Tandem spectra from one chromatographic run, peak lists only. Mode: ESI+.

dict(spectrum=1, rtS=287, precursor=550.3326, peak_list={
    550.332: 999,
    489.305: 727,
    377.179: 493,
    437.201: 319,
    490.311: 185,
    276.147: 110,
    378.204: 107,
    547.368: 106,
    225.058: 73,
    546.362: 58
})

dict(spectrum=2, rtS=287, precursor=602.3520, peak_list={
    602.358: 999,
    542.336: 175,
    482.310: 108,
    274.128: 106,
    430.206: 102,
    292.140: 101,
    543.346: 73,
    246.132: 57,
    490.228: 48,
    483.312: 42
})

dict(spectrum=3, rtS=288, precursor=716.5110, peak_list={
    575.496: 999,
    576.498: 346,
    577.507: 192,
    280.252: 42,
    578.514: 35
})

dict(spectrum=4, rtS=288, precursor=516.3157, peak_list={
    516.319: 999,
    456.297: 126,
    248.115: 97,
    404.192: 85,
    266.127: 82,
    344.169: 66,
    457.301: 51,
    202.108: 25,
    405.193: 24,
    400.237: 21
})

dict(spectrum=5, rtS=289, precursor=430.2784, peak_list={
    430.280: 999,
    318.155: 281,
    319.157: 56,
    427.325: 22
})

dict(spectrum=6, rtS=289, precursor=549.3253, peak_list={
    549.330: 999,
    489.308: 241,
    377.185: 127,
    437.202: 102,
    546.367: 90,
    490.315: 66,
    378.204: 54,
    547.369: 26,
    438.206: 22,
    225.058: 19
})

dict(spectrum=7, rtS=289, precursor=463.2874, peak_list={
    463.290: 999,
    351.167: 251,
    352.170: 60,
    333.160: 46
})

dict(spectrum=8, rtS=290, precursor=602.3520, peak_list={
    602.359: 999,
    292.141: 186,
    542.339: 130,
    430.202: 119,
    246.133: 89,
    543.358: 83,
    274.136: 72,
    482.320: 41,
    490.231: 40,
    256.119: 36
})

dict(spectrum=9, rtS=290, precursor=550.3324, peak_list={
    550.336: 999,
    489.310: 765,
    377.181: 365,
    437.206: 296,
    490.314: 204,
    547.367: 133,
    378.207: 110,
    325.082: 104,
    438.216: 76,
    419.187: 74
})

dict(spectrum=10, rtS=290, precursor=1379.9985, peak_list={
    549.478: 999,
    550.482: 363,
    690.501: 234,
    551.489: 116,
    691.503: 100,
    692.510: 36
})

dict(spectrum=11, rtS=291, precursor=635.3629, peak_list={
    635.371: 999,
    632.406: 310,
    575.350: 199,
    463.221: 196,
    633.413: 183,
    576.352: 132,
    403.199: 90,
    515.320: 76,
    464.229: 68,
    311.282: 57
})

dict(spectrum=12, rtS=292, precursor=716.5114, peak_list={
    575.496: 999,
    576.499: 357,
    577.508: 176,
    280.252: 42,
    578.511: 34
})

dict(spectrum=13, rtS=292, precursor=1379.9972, peak_list={
    549.478: 999,
    550.482: 322,
    690.501: 228,
    551.490: 112,
    691.505: 99,
    692.510: 33,
    552.495: 32
})

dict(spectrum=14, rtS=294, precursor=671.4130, peak_list={
    671.419: 999,
    311.285: 100,
    421.246: 43
})

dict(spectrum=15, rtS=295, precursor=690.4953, peak_list={
    549.480: 999,
    550.483: 373,
    551.490: 110
})

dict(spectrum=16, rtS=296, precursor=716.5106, peak_list={
    575.496: 999,
    576.498: 371,
    577.507: 196,
    578.512: 38,
    280.251: 33
})

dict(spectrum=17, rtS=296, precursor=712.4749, peak_list={
    575.495: 999,
    576.498: 154,
    669.441: 103,
    571.461: 103,
    712.484: 99,
    549.477: 72,
    670.446: 47,
    163.996: 41,
    550.482: 40,
    572.466: 32
})

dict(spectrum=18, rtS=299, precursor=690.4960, peak_list={
    549.480: 999,
    550.483: 360,
    551.489: 114
})

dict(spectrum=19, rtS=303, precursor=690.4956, peak_list={
    549.480: 999,
    550.483: 394,
    551.489: 134,
    280.250: 39
})

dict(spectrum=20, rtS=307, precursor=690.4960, peak_list={
    549.480: 999,
    550.483: 390,
    551.490: 123,
    280.252: 31
})

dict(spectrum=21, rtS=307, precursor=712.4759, peak_list={
    575.494: 999,
    576.496: 165,
    571.457: 104,
    549.481: 79,
    712.484: 75,
    669.440: 75,
    573.476: 48,
    265.240: 35,
    572.466: 31,
    311.249: 30
})

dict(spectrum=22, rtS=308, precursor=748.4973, peak_list={
    573.479: 999,
    574.481: 385,
    575.495: 191,
    745.454: 158,
    493.381: 147,
    208.154: 111,
    616.384: 108,
    380.175: 94,
    607.481: 88,
    306.132: 85
})

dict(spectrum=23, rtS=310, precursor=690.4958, peak_list={
    549.481: 999,
    550.483: 409,
    551.491: 120,
    280.251: 31
})

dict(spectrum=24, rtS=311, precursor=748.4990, peak_list={
    573.478: 999,
    574.486: 385,
    575.492: 282,
    493.378: 280,
    746.458: 165,
    607.481: 149,
    589.475: 129,
    745.433: 111,
    745.965: 100,
    263.222: 82
})

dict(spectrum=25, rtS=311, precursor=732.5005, peak_list={
    573.479: 999,
    574.485: 404,
    730.445: 241,
    563.494: 117,
    729.444: 113,
    575.487: 92,
    263.226: 72,
    729.962: 60,
    670.424: 54,
    237.207: 41
})

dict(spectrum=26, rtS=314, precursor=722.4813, peak_list={
    547.462: 999,
    578.513: 946,
    577.507: 588,
    548.468: 422,
    579.518: 298,
    549.476: 271,
    576.498: 136,
    313.263: 131,
    581.471: 114,
    467.366: 113
})

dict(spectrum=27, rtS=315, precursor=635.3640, peak_list={
    635.372: 999,
    251.079: 171,
    575.342: 139,
    325.155: 120,
    633.413: 106,
    449.139: 76,
    269.090: 76,
    205.071: 58,
    632.054: 55,
    632.405: 55
})

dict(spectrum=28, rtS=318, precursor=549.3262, peak_list={
    549.331: 999,
    489.309: 172,
    225.063: 62,
    437.202: 60,
    490.308: 48,
    377.180: 41,
    491.323: 24,
    439.216: 24,
    493.261: 21,
    226.060: 18
})

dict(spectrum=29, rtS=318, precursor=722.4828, peak_list={
    547.461: 999,
    578.515: 729,
    577.509: 488,
    548.465: 452,
    579.518: 283,
    549.473: 225,
    467.361: 206,
    719.454: 161,
    313.257: 142,
    576.497: 123
})

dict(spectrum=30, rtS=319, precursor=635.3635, peak_list={
    635.369: 999,
    251.079: 274,
    632.407: 147,
    575.342: 134,
    325.151: 116,
    269.089: 116,
    633.414: 78,
    463.217: 71,
    233.067: 57,
    403.193: 50
})

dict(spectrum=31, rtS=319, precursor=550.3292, peak_list={
    550.334: 999,
    489.307: 713,
    437.201: 199,
    377.177: 165,
    490.309: 157,
    225.063: 129,
    433.240: 96,
    491.321: 92,
    207.052: 80,
    438.199: 57
})

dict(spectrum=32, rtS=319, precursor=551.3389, peak_list={
    549.332: 999,
    551.343: 219,
    489.308: 171,
    225.061: 63,
    377.182: 58,
    437.203: 58,
    490.307: 58,
    491.321: 40
})

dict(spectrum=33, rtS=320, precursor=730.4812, peak_list={
    573.479: 999,
    589.476: 668,
    574.479: 294,
    590.480: 281,
    728.490: 262,
    279.219: 142,
    591.487: 58,
    667.425: 55,
    278.234: 49,
    575.487: 48
})

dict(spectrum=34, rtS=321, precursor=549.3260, peak_list={
    549.333: 999,
    489.307: 224,
    225.062: 87,
    490.312: 75,
    437.204: 59,
    377.184: 51,
    491.324: 42,
    433.248: 40,
    207.051: 38,
    546.368: 37
})

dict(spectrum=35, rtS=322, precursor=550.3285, peak_list={
    550.335: 999,
    489.309: 675,
    225.062: 264,
    491.324: 215,
    377.184: 188,
    437.207: 185,
    433.246: 154,
    490.312: 130,
    439.220: 77,
    379.199: 77
})

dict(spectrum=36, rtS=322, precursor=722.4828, peak_list={
    547.462: 999,
    578.512: 706,
    577.508: 428,
    548.467: 385,
    467.362: 235,
    549.478: 207,
    579.514: 192,
    313.262: 156,
    719.460: 138,
    576.494: 123
})

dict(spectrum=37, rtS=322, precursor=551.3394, peak_list={
    549.330: 999,
    551.345: 518,
    489.308: 308,
    490.312: 84,
    225.062: 83,
    437.202: 83,
    491.327: 74,
    377.179: 43,
    207.054: 40,
    439.217: 37
})

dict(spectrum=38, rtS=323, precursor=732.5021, peak_list={
    573.479: 999,
    574.486: 471,
    589.477: 204,
    575.488: 111,
    590.480: 88,
    729.003: 77,
    309.230: 43,
    279.223: 43,
    339.278: 37,
    278.235: 35
})

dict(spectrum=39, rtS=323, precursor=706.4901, peak_list={
    547.463: 999,
    563.464: 540,
    548.467: 367,
    564.469: 203,
    703.486: 160,
    704.487: 104,
    313.263: 99,
    549.471: 85,
    251.184: 65,
    282.273: 61
})

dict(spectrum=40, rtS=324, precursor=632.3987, peak_list={
    632.407: 999,
    630.398: 241,
    572.379: 156,
    629.412: 131,
    293.160: 94,
    573.384: 83,
    460.254: 80,
    244.120: 60,
    262.129: 57,
    461.253: 52
})

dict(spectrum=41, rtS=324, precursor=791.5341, peak_list={
    791.546: 999,
    789.477: 190,
    789.986: 123,
    788.484: 70,
    788.982: 53
})

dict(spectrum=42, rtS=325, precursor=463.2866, peak_list={
    463.292: 999,
    351.164: 136,
    352.162: 36
})

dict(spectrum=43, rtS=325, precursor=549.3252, peak_list={
    549.332: 999,
    546.369: 463,
    547.366: 190,
    489.313: 181,
    377.183: 108,
    491.323: 100,
    225.066: 97,
    437.206: 92,
    434.243: 82,
    439.214: 66
})

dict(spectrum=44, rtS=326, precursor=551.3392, peak_list={
    549.332: 999,
    489.307: 225,
    377.179: 125,
    491.324: 119,
    437.206: 117,
    225.060: 94,
    207.053: 73,
    490.312: 66,
    185.067: 58,
    548.383: 48
})

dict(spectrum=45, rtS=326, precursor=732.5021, peak_list={
    573.481: 999,
    574.485: 490,
    589.478: 179,
    575.484: 134,
    590.480: 80,
    730.455: 74,
    309.230: 58,
    278.233: 51,
    279.221: 50,
    339.280: 48
})

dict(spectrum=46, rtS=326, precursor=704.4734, peak_list={
    563.461: 999,
    564.466: 375,
    547.464: 293,
    565.469: 111,
    313.260: 104,
    325.225: 92,
    223.191: 68,
    251.191: 66,
    701.406: 59,
    548.462: 54
})

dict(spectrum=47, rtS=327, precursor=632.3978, peak_list={
    632.406: 999,
    630.402: 212,
    572.382: 199,
    629.415: 190,
    293.159: 134,
    573.394: 92,
    460.257: 88,
    266.131: 70,
    308.142: 65,
    262.130: 51
})

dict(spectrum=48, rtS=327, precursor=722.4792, peak_list={
    578.511: 999,
    577.507: 852,
    547.462: 427,
    579.522: 327,
    576.503: 263,
    719.466: 236,
    549.477: 233,
    548.469: 150,
    313.259: 86,
    550.485: 83
})

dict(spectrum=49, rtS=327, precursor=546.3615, peak_list={
    546.368: 999,
    544.353: 282,
    434.234: 110,
    489.312: 72,
    543.367: 70,
    437.200: 69,
    377.181: 50
})

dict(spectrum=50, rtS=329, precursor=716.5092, peak_list={
    575.498: 999,
    576.500: 339,
    577.511: 232,
    578.513: 44,
    280.252: 39,
    265.240: 31
})

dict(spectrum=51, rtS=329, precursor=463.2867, peak_list={
    463.293: 999,
    351.166: 145,
    353.186: 27,
    352.181: 20
})

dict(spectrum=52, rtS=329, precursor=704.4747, peak_list={
    563.461: 999,
    564.466: 349,
    547.463: 117,
    251.185: 97,
    313.262: 80,
    565.470: 80,
    325.228: 73,
    223.195: 46,
    702.405: 44,
    282.266: 38
})

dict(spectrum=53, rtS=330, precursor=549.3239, peak_list={
    546.365: 999,
    547.363: 727,
    489.309: 466,
    437.202: 368,
    377.186: 262,
    311.278: 189
})

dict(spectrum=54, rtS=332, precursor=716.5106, peak_list={
    575.496: 999,
    576.499: 361,
    577.509: 207,
    578.510: 49,
    280.252: 40
})

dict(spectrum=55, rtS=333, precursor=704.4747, peak_list={
    563.461: 999,
    564.464: 279,
    547.467: 132,
    565.473: 72,
    251.189: 70,
    701.927: 65,
    702.415: 59,
    701.412: 48,
    325.226: 47,
    561.471: 47
})

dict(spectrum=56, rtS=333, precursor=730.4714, peak_list={
    589.475: 999,
    590.479: 536,
    573.479: 335,
    670.423: 128,
    498.266: 119,
    325.220: 112,
    306.159: 102,
    591.492: 97,
    339.279: 84,
    574.485: 84
})

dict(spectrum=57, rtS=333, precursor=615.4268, peak_list={
    613.343: 999,
    612.390: 202
})

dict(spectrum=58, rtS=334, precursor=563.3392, peak_list={
    563.347: 999,
    560.380: 377,
    561.381: 195,
    503.322: 127,
    560.807: 104,
    197.062: 101,
    451.221: 72,
    448.258: 65,
    391.198: 58,
    504.328: 49
})

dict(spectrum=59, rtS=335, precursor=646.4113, peak_list={
    644.410: 999,
    584.387: 186,
    586.398: 156,
    472.258: 103,
    474.274: 97,
    274.130: 90,
    534.293: 86,
    585.395: 85,
    320.138: 82,
    280.142: 80
})

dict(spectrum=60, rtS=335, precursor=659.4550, peak_list={
    659.462: 999,
    657.365: 247,
    657.901: 98,
    599.442: 58,
    656.382: 52
})

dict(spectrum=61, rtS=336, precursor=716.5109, peak_list={
    575.495: 999,
    576.496: 431,
    577.508: 219,
    578.511: 42
})

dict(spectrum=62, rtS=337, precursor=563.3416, peak_list={
    563.346: 999,
    560.383: 430,
    561.384: 224,
    503.323: 111,
    451.220: 90,
    448.252: 82,
    197.065: 70,
    391.194: 65,
    560.804: 37,
    504.327: 28
})

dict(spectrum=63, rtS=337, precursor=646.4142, peak_list={
    646.420: 999,
    644.406: 734,
    584.381: 127,
    474.273: 124,
    586.396: 119,
    472.254: 114,
    320.139: 77,
    234.136: 76,
    534.293: 62,
    280.143: 54
})

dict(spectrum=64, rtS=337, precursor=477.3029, peak_list={
    477.307: 999,
    365.180: 215,
    366.185: 43,
    153.041: 11,
    417.281: 10,
    253.057: 9,
    171.047: 9
})

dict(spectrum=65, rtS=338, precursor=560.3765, peak_list={
    560.382: 999,
    558.366: 453,
    503.322: 116,
    448.255: 114,
    446.239: 76,
    451.220: 54,
    197.063: 47,
    500.361: 43,
    391.199: 37,
    449.257: 36
})

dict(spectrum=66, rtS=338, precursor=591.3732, peak_list={
    591.377: 999,
    479.250: 107,
    480.251: 45,
    367.128: 20,
    461.240: 13,
    311.279: 12
})

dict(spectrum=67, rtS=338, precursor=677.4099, peak_list={
    677.417: 999,
    617.391: 155,
    505.265: 147,
    675.447: 73,
    618.397: 71,
    506.272: 69,
    674.447: 67,
    279.073: 54,
    393.147: 42,
    261.060: 32
})

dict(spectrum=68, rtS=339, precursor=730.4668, peak_list={
    589.472: 999,
    590.477: 487,
    672.437: 181,
    573.482: 163,
    670.423: 137,
    727.476: 134,
    294.231: 94,
    560.307: 94,
    325.224: 93,
    339.280: 90
})

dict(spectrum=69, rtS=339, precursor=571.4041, peak_list={
    571.408: 999,
    569.305: 279,
    181.033: 124,
    253.058: 112,
    235.048: 87,
    225.055: 39,
    207.051: 34
})

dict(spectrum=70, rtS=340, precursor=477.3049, peak_list={
    477.308: 999,
    365.181: 187,
    366.184: 44,
    153.039: 18,
    417.286: 14,
    253.054: 11,
    305.161: 9,
    304.148: 7,
    171.047: 7,
    367.193: 6
})

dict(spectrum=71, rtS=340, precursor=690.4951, peak_list={
    549.478: 999,
    550.481: 363,
    551.487: 118,
    280.250: 34
})

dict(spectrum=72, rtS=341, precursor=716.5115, peak_list={
    575.494: 999,
    576.496: 357,
    577.508: 200,
    578.515: 42,
    280.252: 40,
    339.275: 32
})

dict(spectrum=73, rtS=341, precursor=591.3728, peak_list={
    591.377: 999,
    479.251: 112,
    480.251: 36,
    461.235: 28,
    367.123: 21,
    311.280: 19,
    587.406: 18,
    481.252: 16,
    589.415: 13
})

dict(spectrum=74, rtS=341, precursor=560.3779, peak_list={
    560.381: 999,
    558.367: 508,
    500.360: 154,
    446.239: 104,
    388.232: 84,
    448.258: 80,
    503.320: 44,
    266.271: 40,
    501.361: 38,
    305.162: 31
})

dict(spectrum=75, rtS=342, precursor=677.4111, peak_list={
    677.417: 999,
    617.393: 252,
    675.455: 129,
    674.454: 122,
    505.263: 105,
    618.394: 91,
    279.071: 68,
    675.731: 62,
    393.148: 55
})

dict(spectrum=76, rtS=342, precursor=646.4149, peak_list={
    646.421: 999,
    644.408: 184,
    586.397: 146,
    474.268: 103,
    587.403: 70,
    414.251: 65,
    280.140: 60,
    534.294: 55,
    584.383: 49,
    262.130: 45
})

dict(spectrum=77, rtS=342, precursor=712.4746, peak_list={
    575.493: 999,
    576.497: 235,
    669.436: 210,
    549.473: 178,
    571.458: 163,
    670.447: 121,
    712.479: 116,
    550.481: 79,
    572.459: 69,
    163.995: 45
})

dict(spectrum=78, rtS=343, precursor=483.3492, peak_list={
    483.354: 999,
    481.252: 377,
    480.322: 148,
    479.314: 51
})

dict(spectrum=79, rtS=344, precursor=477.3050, peak_list={
    477.308: 999,
    365.182: 206,
    417.284: 110,
    171.050: 72,
    305.161: 68,
    153.039: 41,
    366.188: 38,
    418.287: 25,
    306.164: 13,
    253.053: 12
})

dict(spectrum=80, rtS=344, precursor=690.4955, peak_list={
    549.478: 999,
    550.481: 398,
    551.490: 117,
    280.251: 37
})

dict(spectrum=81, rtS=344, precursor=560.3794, peak_list={
    560.384: 999,
    500.360: 148,
    558.366: 145,
    448.257: 71,
    388.234: 68,
    254.127: 46,
    501.362: 45,
    236.115: 37,
    305.160: 35,
    498.342: 26
})

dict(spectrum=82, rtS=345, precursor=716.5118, peak_list={
    575.496: 999,
    576.498: 388,
    577.508: 230,
    578.510: 46,
    280.252: 44
})

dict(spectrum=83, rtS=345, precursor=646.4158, peak_list={
    646.422: 999,
    644.406: 210,
    586.400: 177,
    474.273: 126,
    414.246: 110,
    280.138: 97,
    587.392: 65,
    475.278: 60,
    526.375: 55,
    362.150: 55
})

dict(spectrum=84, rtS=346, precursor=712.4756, peak_list={
    575.493: 999,
    576.495: 223,
    571.460: 159,
    712.479: 152,
    549.476: 135,
    669.439: 129,
    670.443: 95,
    572.462: 81,
    550.485: 62,
    163.996: 55
})

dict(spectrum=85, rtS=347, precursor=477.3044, peak_list={
    477.309: 999,
    474.345: 285,
    365.184: 218,
    417.286: 97,
    475.346: 95,
    171.049: 64,
    362.221: 44,
    305.163: 39,
    366.183: 36,
    418.296: 29
})

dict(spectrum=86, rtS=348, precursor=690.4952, peak_list={
    549.480: 999,
    550.482: 358,
    551.490: 120,
    280.251: 32
})

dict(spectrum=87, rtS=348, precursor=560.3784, peak_list={
    560.385: 999,
    448.257: 104,
    500.360: 100,
    388.237: 53,
    558.370: 41,
    501.362: 38,
    276.107: 19,
    236.115: 19,
    449.261: 19,
    557.422: 18
})

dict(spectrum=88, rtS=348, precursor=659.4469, peak_list={
    659.453: 999,
    599.432: 233,
    657.374: 137,
    600.434: 116,
    577.447: 91,
    269.139: 77,
    547.325: 70,
    465.319: 69,
    333.131: 63,
    334.118: 60
})

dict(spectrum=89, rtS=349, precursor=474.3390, peak_list={
    474.345: 999,
    362.219: 177,
    365.179: 72,
    472.314: 45,
    363.218: 41,
    417.282: 29,
    472.740: 28,
    171.049: 22,
    153.039: 17,
    361.198: 15
})

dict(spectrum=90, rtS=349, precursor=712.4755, peak_list={
    575.493: 999,
    571.459: 139,
    576.498: 119,
    712.478: 116,
    669.442: 116,
    549.484: 102,
    572.458: 48,
    311.251: 46,
    670.453: 46,
    163.995: 44
})

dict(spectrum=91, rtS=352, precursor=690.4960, peak_list={
    549.479: 999,
    550.482: 389,
    551.490: 123,
    280.250: 45
})

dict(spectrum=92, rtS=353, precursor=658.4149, peak_list={
    658.422: 999,
    598.400: 115,
    486.271: 103,
    292.142: 86,
    426.252: 53,
    599.415: 50,
    246.137: 45,
    274.132: 43,
    546.295: 40,
    256.119: 38
})

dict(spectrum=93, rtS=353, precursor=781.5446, peak_list={
    413.257: 999,
    391.271: 871,
    414.258: 321,
    392.274: 216,
    301.129: 82,
    415.260: 39,
    393.278: 30
})

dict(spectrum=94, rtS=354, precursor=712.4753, peak_list={
    575.494: 999,
    576.498: 193,
    571.459: 156,
    712.475: 129,
    669.440: 126,
    549.481: 108,
    163.991: 59,
    572.464: 50,
    670.449: 47,
    550.482: 44
})

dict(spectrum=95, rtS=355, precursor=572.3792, peak_list={
    572.386: 999,
    460.256: 105,
    512.361: 94,
    400.235: 59,
    266.127: 56,
    248.116: 46,
    513.362: 37,
    288.109: 29,
    401.239: 21,
    569.308: 19
})

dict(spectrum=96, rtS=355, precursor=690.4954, peak_list={
    549.481: 999,
    550.484: 361,
    551.490: 125,
    687.462: 84,
    688.465: 59
})

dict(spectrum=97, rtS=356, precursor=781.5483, peak_list={
    413.255: 999,
    391.271: 705,
    414.259: 276,
    392.273: 181,
    301.129: 79,
    415.260: 48,
    393.277: 30
})

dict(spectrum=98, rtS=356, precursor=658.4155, peak_list={
    658.422: 999,
    598.400: 112,
    292.142: 105,
    486.275: 79,
    246.136: 67,
    426.252: 48,
    274.130: 44,
    538.378: 36,
    374.144: 35,
    546.290: 35
})

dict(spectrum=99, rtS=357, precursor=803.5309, peak_list={
    413.256: 999,
    414.257: 249,
    301.128: 95,
    222.098: 44,
    801.446: 39
})

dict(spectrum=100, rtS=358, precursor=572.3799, peak_list={
    572.386: 999,
    512.362: 103,
    460.257: 100,
    400.235: 72,
    266.127: 64,
    248.116: 61,
    461.265: 31,
    202.109: 31,
    288.109: 28,
    513.363: 26
})

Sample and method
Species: Pseudomonas fluorescens
Acquired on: Bruker micrOTOF II
Run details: setting: wheat rhizosphere; method: Bruker micrOTOF II LC-MS/MS
Dataset: Large Pseudomonas UK Collection
Tags: proteomics
